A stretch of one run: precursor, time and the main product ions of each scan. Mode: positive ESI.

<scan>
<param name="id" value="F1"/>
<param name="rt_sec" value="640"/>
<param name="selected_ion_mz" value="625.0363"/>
<mz_array>393.9687 413.9754 415.9709 455.9876 475.9929 477.9876 540.0047 558.0175 622.0284 623.0318</mz_array>
<intensity_array>3 2 2 2 3 4 13 4 100 21</intensity_array>
</scan>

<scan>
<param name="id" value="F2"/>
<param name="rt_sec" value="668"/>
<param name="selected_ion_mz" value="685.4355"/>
<mz_array>685.2576 685.4349</mz_array>
<intensity_array>1 100</intensity_array>
</scan>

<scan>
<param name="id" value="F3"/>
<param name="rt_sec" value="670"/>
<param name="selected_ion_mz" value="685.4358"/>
<mz_array>685.3051 685.4363</mz_array>
<intensity_array>1 100</intensity_array>
</scan>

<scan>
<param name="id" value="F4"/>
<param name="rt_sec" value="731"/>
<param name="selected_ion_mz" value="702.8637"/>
<mz_array>90.9747 158.9614 226.9486 227.9505 294.9359 362.9230 430.9124</mz_array>
<intensity_array>7 24 100 2 4 13 5</intensity_array>
</scan>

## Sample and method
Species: Mus musculus
Mass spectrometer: maXis
Study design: Mice expressing Cre in ChAT or TH neurons were given DREADD stimulation or control injections, and fecal pellets (before and after injection) and cecal content were profiled by metabolomics. The design compares activated versus control mice, across time and gut site.
This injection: time: pre-injection day 1; genotype: ChAT-Cre; method: C18 UHPLC maXis positive; treatment: DREADD stimulation; extract: 50% methanol; material: fecal pellet; latitude and longitude as deposited: 34.15 N, 118.14 W
Title: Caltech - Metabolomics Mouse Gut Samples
